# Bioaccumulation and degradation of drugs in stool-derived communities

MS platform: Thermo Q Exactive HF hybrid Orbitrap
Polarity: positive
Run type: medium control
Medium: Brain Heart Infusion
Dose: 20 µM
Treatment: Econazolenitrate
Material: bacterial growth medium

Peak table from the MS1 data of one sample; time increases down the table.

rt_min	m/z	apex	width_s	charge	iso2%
0.34	285.8935	3.5e6	2	-	-
0.34	118.0653	3.2e6	8	-	-
0.34	336.8027	2.4e6	2	-	-
0.34	405.8243	1.6e6	3	-	-
0.34	505.7494	1.6e6	2	-	-
0.34	303.9041	1.6e6	2	-	-
0.34	72.9376	1.3e6	2	-	-
0.34	145.9793	1.3e6	2	-	-
0.34	364.7976	1.3e6	2	-	-
0.34	407.8245	1.2e6	3	-	-
0.34	286.8915	1.2e6	2	-	-
0.34	128.9509	1.1e6	2	-	-
0.34	409.8195	9.5e5	2	-	-
0.34	291.8844	9.5e5	2	-	-
0.34	130.9665	8.7e5	2	-	-
0.34	357.8234	8.6e5	2	-	-
0.34	116.9721	8.2e5	1	-	-
0.34	95.9738	6.7e5	2	-	-
0.34	304.9021	6.6e5	1	-	-
0.34	314.8497	6.1e5	2	-	-
0.34	177.9798	5.9e5	2	-	-
0.34	98.9618	5.9e5	2	-	-
0.34	334.8072	5.1e5	1	-	-
0.34	309.8952	4.8e5	3	-	-
0.34	163.9650	4.6e5	2	-	-
0.34	327.0083	4.5e5	4	-	-
0.34	384.8082	4.4e5	1	-	-
0.34	135.1017	4.4e5	1	-	-
0.34	147.9774	4.3e5	2	-	-
0.34	158.9724	4.3e5	2	-	-
0.34	114.9644	4.0e5	2	-	-
0.34	108.5178	4.0e5	3	-	-
0.34	362.8025	3.7e5	2	-	-
0.34	96.9722	3.3e5	2	-	-
0.35	200.9958	3.6e6	12	-	-
0.35	326.9201	2.8e6	3	-	-
0.35	166.0975	2.0e6	3	-	-
0.35	199.1886	1.2e6	16	-	-
0.35	433.8193	1.1e6	2	-	-
0.35	332.9109	1.1e6	3	-	-
0.35	327.9182	8.5e5	3	-	-
0.35	355.8763	7.8e5	3	-	-
0.35	400.8450	6.8e5	3	-	-
0.35	183.9848	6.6e5	5	-	-
0.35	125.9724	6.3e5	3	-	-
0.35	202.9960	5.5e5	3	-	-
0.35	89.0601	5.4e5	13	-	-
0.35	209.9460	5.3e5	3	-	-
0.35	141.9519	5.2e5	2	-	-
0.35	158.1540	4.9e5	4	-	-
0.35	377.8294	4.8e5	2	-	-
0.35	210.0584	4.4e5	2	-	-
0.35	538.7231	4.2e5	2	-	-
0.35	160.9645	4.1e5	3	-	-
0.35	503.7538	3.8e5	2	-	-
0.36	181.9883	2.3e6	7	-	-
0.36	692.3454	1.6e6	2	1	57
0.36	142.9912	1.3e6	5	-	-
0.36	708.5116	1.1e6	2	1	-
0.36	110.5220	1.1e6	2	-	-
0.36	169.9773	9.3e5	7	-	-
0.36	171.1492	8.6e5	14	-	-
0.36	137.0000	7.9e5	3	-	-
0.36	537.1661	6.5e5	2	-	-
0.36	507.7497	5.3e5	2	-	-
0.36	218.1540	3.8e5	4	-	-
0.36	419.3154	3.5e5	4	-	-
0.36	152.9950	3.3e5	4	-	-
0.36	137.9878	3.3e5	5	-	-
0.36	223.9884	2.2e6	7	-	-
0.36	125.0711	1.8e6	4	-	-
0.36	180.1595	1.3e6	13	-	-
0.36	680.4802	1.2e6	2	1	-
0.36	536.1657	1.1e6	2	-	-
0.36	112.0182	9.0e5	4	-	-
0.36	107.0706	9.0e5	13	-	-
0.36	663.4541	8.6e5	2	-	-
0.36	129.9587	7.6e5	7	-	-
0.36	207.1242	5.5e5	4	-	-
0.36	654.3319	4.8e5	1	-	-
0.36	537.5357	3.4e5	2	-	-
0.36	565.5662	3.3e5	3	-	-
0.37	124.0871	3.3e6	3	1	-
0.37	226.0121	1.4e6	6	-	-
0.37	116.1436	8.9e5	3	-	-
0.37	490.1920	8.4e5	2	-	-
0.37	201.9910	8.0e5	3	-	-
0.37	402.2852	5.7e5	2	-	-
0.37	313.9286	4.7e5	3	-	-
0.37	279.1591	4.3e5	4	-	-
0.38	111.0205	2.3e6	4	-	-
0.38	488.1940	1.6e6	2	-	-
0.38	605.3920	1.6e6	2	1	-
0.38	358.2013	1.3e6	2	-	-
0.38	477.3651	1.3e6	2	-	-
0.38	325.2012	7.4e5	2	-	-
0.38	96.3100	5.3e5	2	-	-
0.38	585.4009	4.6e5	2	-	-
0.38	374.2536	4.4e5	2	-	-
0.38	351.2353	4.1e6	2	1	-
0.38	205.1436	1.5e6	2	-	-
0.38	87.0445	1.4e6	2	-	-
0.38	367.2303	1.1e6	2	-	-
0.38	207.1380	7.9e5	2	-	-
0.38	460.3106	6.5e5	2	-	-
0.38	586.4319	5.3e5	2	-	-
0.38	602.4273	5.1e5	2	-	-
0.38	399.2245	4.3e5	2	-	-
0.39	338.3418	2.2e6	2	-	-
0.39	220.1697	1.4e6	2	-	-
0.39	380.3375	7.5e5	2	-	-
0.39	188.1282	7.0e5	2	-	-
0.39	155.1179	6.8e5	3	-	-
0.39	336.3108	6.2e5	2	-	-
0.39	140.1071	6.1e5	2	-	-
0.39	183.1016	4.3e5	2	-	-
0.39	384.3473	3.9e5	4	-	-
0.39	206.1177	3.4e5	2	-	-
0.39	220.1333	3.4e5	2	-	-
0.40	559.1654	2.6e6	2	1	-
0.40	130.0500	2.5e6	2	-	-
0.40	179.1543	2.2e6	2	-	-
0.40	600.1921	2.2e6	2	1	35
0.40	454.2618	1.9e6	2	-	-
0.40	213.1387	1.8e6	2	-	-
0.40	500.2670	1.5e6	2	-	-
0.40	248.1477	1.4e6	2	-	-
0.40	147.1128	1.0e6	4	-	-
0.40	217.1071	9.5e5	2	-	-
0.40	165.1387	7.9e5	2	-	-
0.40	393.2199	7.3e5	1	-	-
0.40	239.1279	6.8e5	2	-	-
0.40	163.0754	4.5e5	2	-	-
0.40	421.2511	4.1e5	2	-	-
0.40	331.2844	4.7e6	2	1	-
0.40	211.0866	4.6e6	2	-	-
0.40	172.9564	4.3e6	2	-	-
0.40	234.1321	2.5e6	2	2	-
0.40	359.3156	2.4e6	2	-	-
0.40	426.2301	2.3e6	2	-	-
0.40	369.2457	1.8e6	2	-	-
0.40	135.0918	1.6e6	2	-	-
0.40	592.3897	1.6e6	1	-	-
0.40	472.2362	1.5e6	2	-	-
0.40	250.1648	1.5e6	2	-	-
0.40	174.9534	1.3e6	2	-	-
0.40	313.2738	1.2e6	2	-	-
0.40	175.1190	1.0e6	2	-	-
0.40	353.2667	9.8e5	2	-	-
0.40	188.0005	9.4e5	2	-	-
0.40	213.9830	9.2e5	1	-	-
0.40	178.1227	9.0e5	2	-	-
0.40	391.2920	8.7e5	2	-	-
0.40	64.0163	8.7e5	2	-	-
0.40	199.9754	8.6e5	1	-	-
0.40	376.3420	8.5e5	2	-	-
0.40	151.1230	8.1e5	2	-	-
0.40	228.0074	5.7e5	5	-	-
0.40	474.2370	5.7e5	2	-	-
0.40	131.9299	5.5e5	1	-	-
0.40	341.3050	5.1e5	2	-	-
0.40	502.2677	4.9e5	2	-	-
0.40	126.0915	4.6e5	2	-	-
0.41	355.2842	4.2e6	2	-	-
0.41	531.1342	3.6e6	2	1	18
0.41	373.2948	3.5e6	2	-	-
0.41	572.1607	2.8e6	2	1	37
0.41	348.3108	1.8e6	2	-	-
0.41	229.1335	1.3e6	2	-	-
0.41	401.2399	1.0e6	2	-	-
0.41	164.1071	8.7e5	3	-	-
0.41	529.1387	3.8e5	2	-	-
0.41	570.1654	3.3e5	2	-	-
0.42	119.0857	3.9e6	1	-	-
0.42	311.1852	2.6e6	1	-	-
0.42	151.0754	2.3e6	2	-	-
0.42	110.5220	1.4e6	4	-	-
0.42	133.0649	1.3e6	2	-	-
0.42	228.1960	1.3e6	1	-	-
0.42	194.1177	8.4e5	3	-	-
0.42	97.0651	4.1e5	2	-	-
0.42	200.1646	4.0e5	3	-	-
0.42	224.0117	2.1e6	7	-	-
0.42	138.0914	1.6e6	2	-	-
0.42	184.1331	1.2e6	2	-	-
0.42	251.1854	9.7e5	2	-	-
0.42	230.1176	9.5e5	2	-	-
0.42	356.2544	7.7e5	2	-	-
0.42	219.1129	6.1e5	3	-	-
0.42	186.1488	5.6e5	4	-	-
0.42	148.0758	5.4e5	4	-	-
0.42	152.1070	5.1e5	4	-	-
0.43	125.0165	4.2e6	2	-	-
0.43	765.0524	3.9e6	1	1	-
0.43	96.2552	3.5e6	2	-	-
0.43	265.0973	3.3e6	3	-	-
0.43	116.1436	3.2e6	2	-	-
0.43	761.0581	3.1e6	1	-	-
0.43	180.1019	3.1e6	4	-	-
0.43	89.5071	3.1e6	3	-	-
0.43	383.1660	3.1e6	2	-	-
0.43	227.1753	2.9e6	1	-	-
0.43	213.1598	2.7e6	2	-	-
0.43	95.5076	2.4e6	2	-	-
0.43	96.2572	2.4e6	2	-	-
0.43	382.8857	2.4e6	1	-	-
0.43	207.1856	2.3e6	1	-	-
0.43	368.1267	2.3e6	1	-	-
0.43	181.1336	2.1e6	2	-	-
0.43	96.0066	2.0e6	1	-	-
0.43	430.1995	1.8e6	2	-	-
0.43	359.8188	1.6e6	1	-	-
0.43	95.5095	1.6e6	2	-	-
0.43	274.2739	1.5e6	1	-	-
0.43	354.1113	1.5e6	2	-	-
0.43	96.0087	1.4e6	1	-	-
0.43	179.1179	1.4e6	2	-	-
0.43	95.0607	1.3e6	1	-	-
0.43	95.5060	1.3e6	2	-	-
0.43	130.1591	1.3e6	1	-	-
0.43	97.5147	1.2e6	1	-	-
0.43	170.1175	1.2e6	3	-	-
0.43	311.0692	1.1e6	2	-	-
0.43	183.1492	1.0e6	3	-	-
0.43	223.1441	1.0e6	3	-	-
0.43	303.9038	9.8e5	2	-	-
0.43	327.9181	8.4e5	2	-	-
0.43	135.1017	7.2e5	2	-	-
0.43	166.1227	6.9e5	3	-	-
0.43	148.0604	5.2e5	8	-	-
0.43	128.1072	4.4e5	11	-	-
0.43	220.0967	4.0e5	4	-	-
0.44	824.9758	2.2e6	2	1	81
0.44	326.9198	2.2e6	3	-	-
0.44	393.1212	2.1e6	2	-	-
0.44	231.1126	1.7e6	2	-	-
0.44	382.8991	1.6e6	2	-	-
0.44	166.0975	1.5e6	2	-	-
0.44	828.9714	1.4e6	2	-	-
0.44	193.1336	1.3e6	2	-	-
0.44	261.1598	1.2e6	2	-	-
0.44	405.8241	1.2e6	2	-	-
0.44	196.1333	1.2e6	3	-	-
0.44	207.1128	1.1e6	4	-	-
0.44	285.8937	1.0e6	4	-	-
0.44	178.0863	1.0e6	7	-	-
0.44	83.0608	9.7e5	3	-	-
0.44	202.1227	8.9e5	13	-	-
0.44	286.8918	8.7e5	2	-	-
0.44	433.8199	8.7e5	2	-	-
0.44	65.0061	8.7e5	4	-	-
0.44	343.0576	8.3e5	2	-	-
0.44	453.3076	7.4e5	3	-	-
0.44	160.0970	6.0e5	2	-	-
0.44	212.1416	5.7e5	2	-	-
0.44	247.1440	5.4e5	3	-	-
0.44	386.0801	2.7e6	3	-	-
0.44	186.1125	9.6e5	3	-	-
0.44	196.0969	9.3e5	10	-	-
0.44	230.1397	9.0e5	3	-	-
0.44	177.1022	7.8e5	4	-	-
0.44	61.2815	6.7e5	1	-	-
0.44	301.2126	4.9e5	2	-	-
0.44	190.0862	4.9e5	3	-	-
0.44	61.2824	4.8e5	2	-	-
0.45	183.1129	2.7e6	7	-	-
0.45	88.0761	9.3e5	6	-	-
0.45	182.1177	9.0e5	6	-	-
0.45	140.0706	8.3e5	3	-	-
0.45	136.0758	7.6e5	7	-	-
0.45	311.1963	6.7e5	3	-	-
0.45	127.0867	5.6e5	3	-	-
0.45	189.1023	5.1e5	2	-	-
0.45	370.0522	2.3e6	3	-	-
0.45	133.0762	1.9e6	2	-	-
0.45	151.0867	1.9e6	7	-	-
0.45	124.0759	1.8e6	3	-	-
0.45	108.0811	1.3e6	3	-	-
0.45	192.1132	1.1e6	2	-	-
0.45	485.9780	1.1e6	3	-	-
0.45	487.9755	8.0e5	3	-	-
0.45	160.0757	7.2e5	3	-	-
0.45	193.0972	6.4e5	4	-	-
0.45	232.1180	4.9e5	3	-	-
0.45	226.1550	4.8e5	4	-	-
0.45	163.0867	4.2e5	6	-	-
0.45	326.0466	4.2e5	3	-	-
0.45	174.0762	3.6e5	5	-	-
0.46	122.0966	4.4e6	3	1	-
0.46	188.0931	3.0e6	3	1	-
0.46	220.1446	2.5e6	3	-	-
0.46	379.1065	9.0e5	5	1	-
0.46	300.1709	8.0e5	3	-	-
0.46	286.1551	6.1e5	2	-	-
0.46	410.1710	4.0e5	3	-	-
0.46	200.1646	3.4e5	6	-	-
0.47	239.9955	2.3e6	5	1	11
0.47	188.0741	1.3e6	7	-	-
0.47	168.1020	9.6e5	9	-	-
0.47	140.1071	8.0e5	2	-	-
0.47	172.9564	6.0e5	6	-	-
0.47	64.0163	5.6e5	7	-	-
0.47	212.1007	5.4e5	2	-	-
0.47	427.0622	5.2e5	3	-	-
0.47	175.1191	4.9e5	5	-	-
0.47	190.1187	4.1e5	2	-	-
0.47	360.0231	3.5e5	4	-	-
0.47	240.1231	3.3e5	6	-	-
0.47	162.0663	4.1e6	6	-	-
0.47	281.0221	3.0e6	5	1	-
0.47	90.0554	2.9e6	69	-	-
0.47	128.0708	2.8e6	7	-	-
0.47	138.0551	2.1e6	7	-	-
0.47	233.1035	1.8e6	6	-	-
0.47	385.9258	1.7e6	4	-	-
0.47	120.0446	1.6e6	3	-	-
0.47	61.0402	1.3e6	7	-	-
0.47	130.0864	1.1e6	9	-	-
0.47	145.9856	8.2e5	6	-	-
0.47	192.1020	7.7e5	9	-	-
0.47	198.1241	7.4e5	7	-	-
0.47	147.0917	6.4e5	3	-	-
0.47	147.1129	6.2e5	3	-	-
0.47	150.0914	4.8e5	6	-	-
0.47	167.0897	4.7e5	7	-	-
0.47	228.0076	3.8e5	6	-	-
0.48	255.0766	2.5e6	2	-	-
0.48	326.0800	1.8e6	6	1	-
0.48	201.1235	9.0e5	2	-	-
0.48	224.1282	5.2e5	6	-	-
0.48	379.9630	3.6e5	4	-	-
0.49	197.1730	2.7e6	16	-	-
0.49	194.1289	1.1e6	7	-	-
0.49	228.1231	1.0e6	3	-	-
0.49	317.2072	9.5e5	2	-	-
0.49	164.1363	5.0e5	7	-	-
0.49	239.0115	4.8e5	4	-	-
0.49	147.9838	4.5e5	6	-	-
0.49	341.9238	4.4e5	7	-	-
0.49	680.4806	3.9e5	6	-	-
0.49	105.9543	3.4e5	6	-	-
0.49	279.1251	3.3e5	3	-	-
0.49	210.1125	1.8e6	7	-	-
0.49	121.0762	1.8e6	5	-	-
0.49	354.2389	1.1e6	3	-	-
0.49	315.1915	1.1e6	2	-	-
0.49	327.1915	8.0e5	3	-	-
0.49	104.0709	7.2e5	14	-	-
0.49	230.1750	6.8e5	2	-	-
0.49	158.1540	4.9e5	6	-	-
0.49	214.1439	3.9e5	5	-	-
0.49	267.1707	3.8e5	4	-	-
0.50	216.1595	8.9e5	2	-	-
0.50	342.9314	4.2e5	2	-	-
0.50	338.3419	4.1e5	6	-	-
0.50	537.5357	3.7e5	6	-	-
0.51	197.0009	4.3e6	3	-	-
0.51	301.1758	1.4e6	3	-	-
0.51	155.9743	1.4e6	2	-	-
0.51	303.0428	1.2e6	2	-	-
0.51	199.0012	1.0e6	3	-	-
0.51	214.1070	6.9e5	4	-	-
0.51	384.3473	6.0e5	6	-	-
0.51	407.9464	5.6e5	2	-	-
0.51	156.0656	5.1e5	6	-	-
0.51	74.0606	4.3e5	6	-	-
0.51	442.9837	3.8e5	3	-	-
0.51	262.1074	3.8e5	3	-	-
0.51	163.0696	3.6e5	5	-	-
0.51	458.1372	3.5e5	4	-	-
0.51	246.1126	3.3e5	2	-	-
0.51	198.1319	2.9e6	8	-	-
0.51	215.0850	1.1e6	7	-	-
0.51	253.1548	1.1e6	4	-	-
0.51	340.2233	1.0e6	2	-	-
0.51	206.1290	8.1e5	6	-	-
0.51	264.1596	7.0e5	3	-	-
0.51	287.1603	6.3e5	4	-	-
0.51	119.0898	4.5e5	7	-	-
0.51	173.9849	4.4e5	2	-	-
0.51	228.1959	3.6e5	6	-	-
0.51	274.0275	3.3e5	4	-	-
0.51	145.9546	3.3e5	5	-	-
0.52	164.0706	2.6e6	7	1	-
0.52	158.0813	1.5e6	9	-	-
0.52	70.0657	3.8e5	6	-	-
0.53	236.1282	1.6e6	3	-	-
0.53	120.0810	1.3e6	11	-	-
0.53	326.2076	5.5e5	3	-	-
0.53	170.0812	5.4e5	7	-	-
0.53	309.0872	4.5e6	2	1	-
0.53	284.1395	4.4e6	4	-	-
0.53	124.0871	3.6e6	6	1	17
0.53	144.1020	2.1e6	5	-	-
0.53	155.0816	2.0e6	4	-	-
0.53	116.0708	2.0e6	14	-	-
0.53	188.1282	1.7e6	3	-	-
0.53	271.2018	1.6e6	4	-	-
0.53	285.1440	1.5e6	3	-	-
0.53	172.0969	1.3e6	5	-	-
